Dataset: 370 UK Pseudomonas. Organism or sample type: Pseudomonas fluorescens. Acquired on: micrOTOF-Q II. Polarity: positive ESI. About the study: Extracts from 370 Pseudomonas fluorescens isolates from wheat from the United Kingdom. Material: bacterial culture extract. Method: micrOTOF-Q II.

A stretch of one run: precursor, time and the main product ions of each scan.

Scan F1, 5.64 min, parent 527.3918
       m/z     Height
  264.2763         46
  525.2864        172
  525.5062         26
  527.3900        999

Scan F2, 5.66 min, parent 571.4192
       m/z     Height
  253.0746         40
  264.2704         32
  568.5548         39
  569.3097        253
  569.5357         38
  571.4161        999

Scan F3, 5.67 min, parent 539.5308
       m/z     Height
  264.2653         19
  276.2715        999
  277.2737        211
  278.2830         21
  539.5280        223

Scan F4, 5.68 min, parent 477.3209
       m/z     Height
  153.0583         32
  171.0688         40
  253.0710         14
  305.1749         35
  311.2906         17
  365.1929        195
  366.2020         25
  417.2974         64
  418.2969         21
  477.3179        999

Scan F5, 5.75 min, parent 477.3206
       m/z     Height
  153.0587         50
  171.0677        108
  305.1770         43
  365.1942        213
  366.1952         30
  417.2974        133
  418.3002         30
  474.3521         77
  475.3526         35
  477.3175        999

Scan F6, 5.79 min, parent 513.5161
       m/z     Height
  250.2561        751
  251.2606        282
  276.2708        999
  277.2763        189
  278.2841         71
  513.5150         73

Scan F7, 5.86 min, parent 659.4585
       m/z     Height
  246.1510         76
  266.2877        164
  274.1453        106
  292.1560        148
  486.2822        119
  598.4062        204
  599.4155         91
  657.3812        409
  657.9062        136
  659.4512        999

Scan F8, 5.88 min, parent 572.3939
       m/z     Height
  202.1232         42
  248.1329         52
  264.2707         40
  266.1456         71
  400.2454         84
  460.2703        126
  512.3707        125
  569.3165        125
  570.3134         76
  572.3953        999

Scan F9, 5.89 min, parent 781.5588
       m/z     Height
  279.1591         20
  301.1465         82
  391.2821        664
  392.2857        167
  393.2881         38
  413.2672        999
  414.2704        270
  415.2695         26
  778.5451         13
  779.4990         29

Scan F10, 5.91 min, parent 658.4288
       m/z     Height
  246.1518         53
  274.1461         58
  292.1567        120
  374.1556         52
  426.2642         61
  486.2777         90
  538.3870         65
  598.4068         87
  599.4204         60
  658.4279        999

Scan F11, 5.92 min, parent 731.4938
       m/z     Height
  184.0742         52
  391.2822        169
  392.2852         51
  413.2085         45
  563.5027         67
  564.5004         48
  591.5331         46
  731.4937        999

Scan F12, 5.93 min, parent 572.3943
       m/z     Height
  202.1259         31
  248.1340         48
  266.1443         48
  288.1293         28
  400.2478         76
  460.2669        100
  512.3680         85
  513.3752         32
  569.3230         51
  572.3932        999

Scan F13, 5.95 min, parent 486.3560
       m/z     Height
  250.2527         43
  278.2878         42
  374.2314        210
  375.2379         61
  483.3646        233
  484.3682        104
  486.3552        999

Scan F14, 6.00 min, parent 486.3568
       m/z     Height
  250.2573         40
  262.1128         45
  278.2847         40
  374.2324        259
  375.2356        100
  483.3639        260
  484.3641        110
  484.4838         44
  486.3554        999

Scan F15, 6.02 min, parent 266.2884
       m/z     Height
  264.2717        477
  266.2873        999

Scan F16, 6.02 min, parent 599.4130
       m/z     Height
  597.3088         99
  597.5411         33
  599.4131        999

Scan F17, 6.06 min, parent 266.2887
       m/z     Height
  264.2726        627
  266.2867        999

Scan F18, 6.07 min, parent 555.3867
       m/z     Height
  264.2704         79
  276.2719        213
  278.2877        229
  290.2865        257
  291.2949         63
  292.2722        129
  294.2795         81
  553.2866         67
  553.5419        133
  555.3855        999

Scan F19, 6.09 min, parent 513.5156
       m/z     Height
  250.2558        394
  251.2613         88
  276.2716        464
  277.2747        100
  278.2837         56
  292.2943         29
  304.2980         23
  510.2706         21
  510.5005         38
  511.3579        999

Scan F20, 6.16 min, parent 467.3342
       m/z     Height
  465.2306        745
  467.3329        999

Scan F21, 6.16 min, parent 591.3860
       m/z     Height
  213.0806         56
  421.2563         71
  479.2617        122
  481.2761         68
  587.4086         45
  588.4167         57
  589.4202         87
  589.5615        179
  591.3840        999

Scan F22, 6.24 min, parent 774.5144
       m/z     Height
  260.1643         82
  288.1593         77
  306.1693         85
  543.3488         77
  602.3676        123
  654.4696         93
  714.4858        202
  715.4916         76
  772.4948        189
  774.5089        999

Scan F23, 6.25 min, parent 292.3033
       m/z     Height
  292.3022        999

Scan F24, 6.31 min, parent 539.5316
       m/z     Height
  250.2572         18
  276.2718        999
  277.2751        152
  278.2872        382
  279.2908         43
  304.2990         18
  539.5237         16

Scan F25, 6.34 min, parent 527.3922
       m/z     Height
  264.2736        791
  265.2752         98
  266.2880         63
  292.2999         55
  525.2872        999
  525.5098         51
  527.3901        845

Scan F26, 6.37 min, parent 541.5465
       m/z     Height
  250.2562         24
  276.2717        999
  277.2751        173
  278.2874        665
  279.2904        123
  280.2887         13
  304.3024         32
  305.3035         14
  539.5255         14
  541.5418         41

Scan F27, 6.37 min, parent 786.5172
       m/z     Height
  300.1636        104
  318.1717         49
  328.1557         57
  346.1674         82
  554.3445         54
  614.3645         88
  666.4756         49
  726.4905        108
  727.5071        102
  786.5132        999

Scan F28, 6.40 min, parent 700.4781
       m/z     Height
  256.1380         64
  274.1465         52
  320.1528        119
  416.2060         53
  528.3287        135
  529.3307         57
  588.3489         64
  640.4550        149
  641.4567         55
  700.4761        999

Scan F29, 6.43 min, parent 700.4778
       m/z     Height
  256.1349         62
  274.1509         34
  320.1541         63
  416.2038         56
  528.3277        123
  588.3544         62
  589.3657         37
  640.4530        134
  641.4570         53
  700.4758        999

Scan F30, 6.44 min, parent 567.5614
       m/z     Height
  264.2778         12
  276.2715        763
  277.2755        137
  278.2739         18
  292.3014         12
  304.3035        999
  305.3046        194
  306.3077         33
  310.3135         14
  567.5551         49

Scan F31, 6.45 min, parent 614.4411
       m/z     Height
  348.2876         16
  350.3037         19
  390.1881         59
  391.1914         27
  502.3152        157
  503.3156         69
  573.3079         15
  611.5440         21
  612.5400         13
  614.4387        999

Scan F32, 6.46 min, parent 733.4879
       m/z     Height
  449.2152         64
  561.3401        140
  563.5022         88
  621.3506         51
  673.4609        124
  674.4711         96
  730.5227         50
  731.4982        500
  733.4878        999

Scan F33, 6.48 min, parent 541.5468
       m/z     Height
  250.2559         32
  264.2730         14
  276.2715        999
  277.2748        197
  278.2881        809
  279.2914        191
  280.2964         20
  304.3029         41
  539.5304         27
  541.5447         53

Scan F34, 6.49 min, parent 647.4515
       m/z     Height
  423.2001         49
  497.2845         20
  517.3155         24
  535.3232        114
  536.3251         40
  643.4481         23
  644.4449         43
  645.4418         23
  647.4491        999

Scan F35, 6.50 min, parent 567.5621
       m/z     Height
  264.2630         11
  276.2717        712
  277.2746        161
  278.2769         14
  292.3000         10
  304.3029        999
  305.3051        232
  306.3060         26
  311.2992         12

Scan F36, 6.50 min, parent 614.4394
       m/z     Height
  331.1727         81
  348.2956        246
  502.3126        182
  573.3055         76
  611.5486        162
  612.5572         86
  614.4367        999

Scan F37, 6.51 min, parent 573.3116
       m/z     Height
  264.2750        150
  266.2906         51
  280.2627         84
  292.3040        216
  305.3068         65
  306.2960         62
  569.3266         60
  570.3351         71
  571.4163        999
  573.3160        148

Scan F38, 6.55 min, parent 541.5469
       m/z     Height
  250.2588         33
  264.2741         14
  276.2730        999
  277.2765        163
  278.2879        795
  279.2926        143
  280.2918         11
  304.3050         53
  539.5233         16
  541.5439         52

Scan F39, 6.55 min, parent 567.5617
       m/z     Height
  276.2722        756
  277.2752        129
  278.2796         33
  304.3027        999
  305.3066        235
  306.3087         18
  565.5497         17

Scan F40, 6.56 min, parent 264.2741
       m/z     Height
  263.1681         55
  264.2738        999

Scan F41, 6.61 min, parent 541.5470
       m/z     Height
  250.2561         36
  264.2774         12
  276.2721        999
  277.2766        174
  278.2874        863
  279.2917        187
  280.3016         20
  304.3040         53
  539.5290         19
  541.5453         43

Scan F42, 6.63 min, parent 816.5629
       m/z     Height
  277.1132        108
  305.1075        102
  323.1148        112
  644.4162        118
  756.5396        221
  757.5459        109
  759.5005        178
  813.5697        190
  814.5522        269
  816.5592        999

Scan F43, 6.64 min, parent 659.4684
       m/z     Height
  657.4167        126
  657.9096         85
  659.4682        999

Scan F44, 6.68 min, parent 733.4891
       m/z     Height
  279.0887        138
  297.0957         39
  449.2106         48
  561.3345         83
  621.3615         35
  673.4637         93
  674.4672         36
  730.5186        122
  731.5045        103
  733.4848        999

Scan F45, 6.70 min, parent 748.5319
       m/z     Height
  464.2534         83
  636.4015         58
  666.5254         53
  688.5075        173
  689.5127        114
  745.4755        127
  748.5251        999

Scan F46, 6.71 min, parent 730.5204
       m/z     Height
  233.0801        205
  279.0887        468
  297.0986        184
  313.1813        158
  477.3128        166
  553.3922        145
  561.3373        168
  673.4572        237
  728.5168        231
  730.5142        999

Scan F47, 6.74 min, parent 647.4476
       m/z     Height
  535.3192        172
  536.3109         58
  644.4519         45
  645.4489         35
  647.4456        999

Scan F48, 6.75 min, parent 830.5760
       m/z     Height
  288.1634         82
  334.1703         78
  598.4072         64
  658.4247        169
  710.5148         60
  768.5302         75
  770.5478        170
  771.5602         69
  828.5576        298
  830.5708        999

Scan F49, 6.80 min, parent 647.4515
       m/z     Height
  423.2017         50
  477.3148         42
  497.2816         83
  535.3209        158
  536.3259         37
  537.3321         52
  589.4420         87
  644.4595         31
  645.4577         31
  647.4467        999

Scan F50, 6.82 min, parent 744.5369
       m/z     Height
  205.0927         98
  251.0950        262
  269.1049        280
  515.3334        132
  575.3559        216
  684.5193        119
  685.5253         97
  687.4787        203
  742.5259        237
  744.5373        999

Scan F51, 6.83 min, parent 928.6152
       m/z     Height
  326.1750         84
  344.1925         73
  372.1806        163
  390.1956        107
  808.5674         73
  868.5918         68
  869.6017        104
  924.6251         75
  925.6052         70
  928.6091        999

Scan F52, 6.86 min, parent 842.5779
       m/z     Height
  300.1633         89
  318.1730        101
  328.1549         67
  346.1647        129
  364.1768         53
  610.4047         55
  670.4294         49
  782.5526        125
  783.5537         68
  842.5742        999

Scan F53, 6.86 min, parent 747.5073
       m/z     Height
  251.0951        232
  269.1070        113
  515.3339         62
  572.3911        105
  632.4143         83
  684.5137        100
  687.4803         86
  744.5377        738
  745.5395        368
  747.5032        999

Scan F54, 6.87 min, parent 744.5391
       m/z     Height
  251.0973        217
  308.1557         73
  460.2673         97
  572.3928        106
  575.3499         63
  632.4140         67
  684.5176        121
  687.4862         61
  742.5222        174
  744.5365        999

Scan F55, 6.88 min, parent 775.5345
       m/z     Height
  533.2715         56
  551.2836         70
  663.4072        119
  664.4102        116
  773.5035         55
  775.5304        999

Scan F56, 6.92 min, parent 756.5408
       m/z     Height
  246.1531         46
  256.1336         52
  274.1447         56
  320.1502        103
  472.2674         88
  584.3898        126
  644.4073         56
  696.5125         89
  697.5182         43
  756.5363        999

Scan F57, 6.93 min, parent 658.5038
       m/z     Height
  207.0680         93
  225.0784        315
  377.1892        146
  434.2508         98
  489.3166        261
  546.3755        178
  549.3394        198
  601.4426        406
  656.4809         70
  658.4983        999

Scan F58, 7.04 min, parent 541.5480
       m/z     Height
  250.2554         31
  251.2618         11
  276.2722        999
  277.2755        164
  278.2873        987
  279.2926        167
  280.2918         19
  304.3047         53
  305.3047         14
  539.5342         16

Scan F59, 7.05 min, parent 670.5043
       m/z     Height
  316.1162         14
  334.1255         33
  428.2357         18
  446.2503         97
  447.2581         52
  558.3747        202
  559.3811         62
  560.3851         19
  670.5007        999

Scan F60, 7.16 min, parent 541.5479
       m/z     Height
  250.2570         42
  276.2732        790
  277.2760        177
  278.2888        999
  279.2929        162
  280.2940         12
  304.3052         50
  305.3095         18
  539.5352         17
  541.5467         52

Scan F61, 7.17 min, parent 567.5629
       m/z     Height
  276.2738        847
  277.2784        141
  278.2846         66
  279.2919         20
  304.3050        999
  305.3070        198
  306.3127         28
  565.5461         15
  567.5577         37

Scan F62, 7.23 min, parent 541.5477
       m/z     Height
  250.2575         36
  276.2738        935
  277.2779        171
  278.2891        999
  279.2929        235
  280.2948         18
  304.3081         45
  305.3058         15
  539.5348         17
  541.5471         36

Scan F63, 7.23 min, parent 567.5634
       m/z     Height
  276.2742        750
  277.2767        131
  278.2897         92
  279.2961         12
  304.3057        999
  305.3073        192
  306.3120         25
  565.5482         19
  567.5649         42

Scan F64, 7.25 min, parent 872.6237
       m/z     Height
  277.1094        140
  287.0980        110
  305.1069        127
  323.1180        383
  700.4788        129
  703.4480        133
  812.6044        121
  815.5744        175
  870.6199        225
  872.6313        999

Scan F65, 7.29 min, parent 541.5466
       m/z     Height
  250.2549         29
  251.2590         11
  276.2717        858
  277.2743        158
  278.2871        999
  279.2910        210
  280.2950         22
  304.2985         46
  539.5267         25
  541.5419         40

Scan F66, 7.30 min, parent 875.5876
       m/z     Height
  305.1014        195
  323.1122        274
  324.1174         91
  362.1581         95
  700.4692         85
  812.6008        145
  815.5566         97
  872.6204        769
  873.6241        490
  875.5851        999

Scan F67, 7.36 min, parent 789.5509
       m/z     Height
  279.0897        119
  297.0988         51
  505.2734         62
  617.4010        110
  677.4257         72
  729.5287        118
  730.5303         65
  786.5820        120
  787.5835         67
  789.5484        999

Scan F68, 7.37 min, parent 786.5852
       m/z     Height
  279.0866        412
  297.1009        190
  505.2744        225
  617.4017        574
  674.4567        220
  677.4166        288
  729.5276        642
  730.5324        182
  784.5616        180
  786.5801        999

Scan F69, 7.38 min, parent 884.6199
       m/z     Height
  302.1761         39
  328.1570         65
  374.1608         95
  712.4715         93
  772.4928         42
  773.4950         36
  824.6055        107
  825.6008         65
  880.6035         41
  884.6218        999

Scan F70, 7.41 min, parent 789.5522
       m/z     Height
  279.0902         82
  505.2780         42
  617.4060        101
  618.4114         34
  677.4302         38
  729.5291         91
  730.5346         61
  786.5871         85
  787.5867         49
  789.5525        999

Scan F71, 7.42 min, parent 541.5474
       m/z     Height
  250.2572         28
  276.2731        809
  277.2758        152
  278.2886        999
  279.2913        179
  280.2936         19
  304.3014         48
  539.3350         12
  539.5319         30
  541.5454         33

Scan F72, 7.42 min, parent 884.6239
       m/z     Height
  300.1656         36
  374.1584        108
  600.3442         40
  712.4753        148
  713.4843         51
  772.4958         38
  824.5985        147
  825.6074         68
  880.5948         38
  884.6248        999

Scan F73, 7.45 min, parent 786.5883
       m/z     Height
  251.0937        159
  261.0785        222
  279.0895        999
  297.1019        290
  505.2757        223
  617.4064        453
  677.4259        202
  729.5250        555
  784.5684        352
  786.5829        722

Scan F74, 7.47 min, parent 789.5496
       m/z     Height
  233.0831         82
  261.0775         58
  279.0890        275
  280.0895         64
  297.0996        140
  617.3945         89
  729.5251        115
  730.5273         54
  786.5777         58
  789.5425        999

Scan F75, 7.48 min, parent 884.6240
       m/z     Height
  328.1546         76
  374.1655         63
  600.3475         57
  629.3893         55
  712.4747        113
  824.5935        113
  825.5954         71
  880.5864         97
  881.6079         80
  884.6165        999

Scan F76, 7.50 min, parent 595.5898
       m/z     Height
  304.3015        999
  305.3038        225
  332.3288         79

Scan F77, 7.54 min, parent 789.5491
       m/z     Height
  251.0928         78
  261.0750         82
  279.0852        353
  280.0887         74
  297.0941         86
  729.5148         77
  785.5368        110
  786.0378         82
  786.5450         88
  789.5408        999

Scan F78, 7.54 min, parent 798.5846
       m/z     Height
  556.3201         57
  574.3279        125
  575.3339         63
  686.4520        204
  687.4512        102
  795.5516        117
  796.5381         56
  798.5746        999

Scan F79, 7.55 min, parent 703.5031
       m/z     Height
  479.2519         81
  591.3792        156
  592.3859         50
  701.4724         28
  703.4995        999

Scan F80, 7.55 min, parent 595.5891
       m/z     Height
  304.3002        999
  305.3042        219
  332.3331         76

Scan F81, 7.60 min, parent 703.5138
       m/z     Height
  367.1389         13
  461.2512         19
  479.2592         85
  480.2667         27
  535.3162         10
  591.3842        156
  592.3897         67
  593.3865         13
  701.4637         10
  703.5094        999

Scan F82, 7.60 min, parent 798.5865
       m/z     Height
  556.3219         55
  574.3364        109
  575.3398         63
  686.4634        218
  687.4648         80
  688.4681         53
  795.5366         82
  796.5455        120
  798.5845        999

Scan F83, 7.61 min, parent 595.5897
       m/z     Height
  304.3018        999
  305.3072        262
  332.3340        129
  333.3440         53

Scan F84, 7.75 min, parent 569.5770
       m/z     Height
  276.2727        408
  277.2769         94
  278.2872        510
  279.2923        107
  304.3045        999
  305.3059        254
  306.3144         47
  307.3244         18

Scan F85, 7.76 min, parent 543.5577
       m/z     Height
  250.2564         15
  266.2893         13
  276.2731        504
  277.2781        119
  278.2899        999
  279.2921        245
  280.2991         13
  304.3019         17
  540.5450         14
  541.5485         17

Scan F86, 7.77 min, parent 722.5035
       m/z     Height
  439.2029        265
  495.2667        595
  496.2748        167
  551.3308        308
  607.3881        362
  608.3953        121
  663.4572        282
  664.4617        173
  685.4374        999
  686.4436        174

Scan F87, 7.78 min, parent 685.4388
       m/z     Height
  537.3943          6
  685.4421        999

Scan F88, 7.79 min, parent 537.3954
       m/z     Height
  276.2735        715
  277.2815         49
  278.2906        298
  537.3990        999

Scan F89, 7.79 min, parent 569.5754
       m/z     Height
  276.2736        449
  277.2762         91
  278.2896        462
  279.2934        110
  280.2899         18
  292.3043         15
  304.3051        999
  305.3097        191
  306.3167         46
  567.5569         22

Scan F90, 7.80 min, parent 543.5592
       m/z     Height
  250.2605         31
  264.2714         15
  266.2894         17
  276.2748        434
  277.2769         94
  278.2900        999
  279.2927        196
  280.2927         14
  304.3072         20
  541.5483         25

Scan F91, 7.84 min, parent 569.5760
       m/z     Height
  276.2758        502
  277.2795        103
  278.2915        544
  279.2949        108
  280.2927         14
  292.3067         14
  304.3065        999
  305.3094        262
  306.3217         59
  567.5631         32

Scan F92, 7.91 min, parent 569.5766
       m/z     Height
  264.2709         11
  276.2749        404
  277.2794         86
  278.2906        499
  279.2939        116
  292.3120         11
  304.3062        999
  305.3102        242
  306.3199         64
  567.5644         27

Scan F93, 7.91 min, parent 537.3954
       m/z     Height
  276.2740        999
  277.2781         70
  278.2900        401
  537.4007        390

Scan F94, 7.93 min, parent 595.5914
       m/z     Height
  304.3060        999
  305.3095        248
  306.3087         28
  332.3327         63

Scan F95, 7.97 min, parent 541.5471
       m/z     Height
  250.2593         21
  276.2758        576
  277.2796        111
  278.2919        999
  279.2965        161
  304.3051         22
  305.3132         14
  539.3495         15
  539.5333         22
  541.5547         35

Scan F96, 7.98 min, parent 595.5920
       m/z     Height
  304.3074        999
  305.3107        173
  332.3361         39
  334.3524         24

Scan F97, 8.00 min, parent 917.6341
       m/z     Height
  287.1056         64
  351.1147        112
  745.4977         81
  857.6273        197
  858.6322         91
  914.6635         98
  915.1409        115
  915.6598        137
  916.1286         67
  917.6450        999

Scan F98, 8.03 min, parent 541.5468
       m/z     Height
  250.2586         20
  264.2763         10
  276.2744        480
  277.2781         88
  278.2907        999
  279.2928        150
  304.3050         25
  539.3349         11
  539.5305         25
  541.5446         28

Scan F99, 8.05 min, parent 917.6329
       m/z     Height
  305.1122         85
  315.0960         81
  351.1134         75
  745.4965         95
  857.6144        148
  858.6197        119
  914.6569        172
  915.1439        101
  915.6628        113
  917.6400        999

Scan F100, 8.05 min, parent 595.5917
       m/z     Height
  304.3065        999
  305.3119        238
  306.3102         34
  332.3346         53

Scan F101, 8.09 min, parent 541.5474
       m/z     Height
  250.2566         20
  276.2710        515
  277.2755         92
  278.2875        999
  279.2923        169
  280.2931         13
  304.3015         20
  539.5285         21

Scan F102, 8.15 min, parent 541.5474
       m/z     Height
  250.2587         13
  276.2733        462
  277.2766         82
  278.2893        999
  279.2934        115
  280.2946         14
  304.3080         11
  539.3397         19
  539.5281         25
  541.5424         33

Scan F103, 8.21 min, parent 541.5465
       m/z     Height
  250.2615         16
  276.2758        489
  277.2789        101
  278.2921        999
  279.2956        132
  304.3102         14
  539.3585         17
  539.5359         29
  541.5524         41

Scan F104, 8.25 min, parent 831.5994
       m/z     Height
  607.3596         36
  663.4144         34
  719.4761        205
  720.4844         80
  827.5743         60
  831.6093        999

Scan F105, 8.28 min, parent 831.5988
       m/z     Height
  607.3508         82
  608.3505         70
  719.4729        158
  720.4837        112
  777.0193         45
  831.6072        999

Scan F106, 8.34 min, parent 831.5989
       m/z     Height
  607.3393         71
  608.3448         31
  615.4955         30
  645.3964         27
  719.4765        186
  720.4804         79
  828.5728         61
  829.8881         32
  831.6004        999

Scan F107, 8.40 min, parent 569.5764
       m/z     Height
  276.2748        404
  277.2775         66
  278.2888        727
  279.2947        126
  292.3025         20
  304.3043        999
  305.3063        282
  306.3167         80
  567.2941         24
  567.5604         39

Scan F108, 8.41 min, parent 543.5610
       m/z     Height
  250.2535         19
  266.2914         18
  276.2749        384
  277.2779         66
  278.2893        999
  279.2937        191
  280.2928         28
  304.3029         20
  541.3845         12
  541.5429         36

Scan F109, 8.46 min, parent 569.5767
       m/z     Height
  276.2715        301
  277.2777        101
  278.2879        545
  279.2927        131
  292.3056         19
  304.3040        999
  305.3094        179
  306.3178         44
  567.2900         15
  567.5589         45

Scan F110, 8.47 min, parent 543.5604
       m/z     Height
  264.2719         18
  266.2904         19
  276.2739        395
  277.2772         95
  278.2892        999
  279.2944        205
  280.2956         20
  540.5374         20
  541.5479         36
  543.5558         25

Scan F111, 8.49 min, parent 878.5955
       m/z     Height
  877.5689        104
  878.6003        999

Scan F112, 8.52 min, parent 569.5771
       m/z     Height
  276.2750        360
  277.2786         92
  278.2903        577
  279.2945        129
  304.3067        999
  305.3095        230
  306.3203         55
  566.4333         32
  567.5651         33
  569.5699         28

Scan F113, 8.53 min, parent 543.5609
       m/z     Height
  264.2755         15
  266.2917         23
  276.2757        389
  277.2772         69
  278.2911        999
  279.2945        200
  280.3001         25
  541.3774         13
  541.5497         52
  543.5632         26

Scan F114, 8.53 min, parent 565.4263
       m/z     Height
  276.2747        710
  277.2797         87
  278.2917        173
  304.3065        999
  305.3112         98
  562.4130         35
  565.4320        680

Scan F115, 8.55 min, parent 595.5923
       m/z     Height
  304.3067        999
  305.3098        268
  332.3372         64
  595.5898         69

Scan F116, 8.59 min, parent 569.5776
       m/z     Height
  276.2756        388
  277.2778         76
  278.2901        611
  279.2941        116
  292.3044         16
  304.3062        999
  305.3092        284
  306.3179         54
  566.4258         18
  567.5603         29

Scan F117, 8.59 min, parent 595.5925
       m/z     Height
  304.3057        999
  305.3097        242
  332.3301         88
  593.3995         48
  595.5836         66

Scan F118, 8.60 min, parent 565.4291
       m/z     Height
  276.2755        946
  277.2800         86
  278.2914        216
  304.3057        999
  305.3096        116
  562.4078         39
  565.4319         82
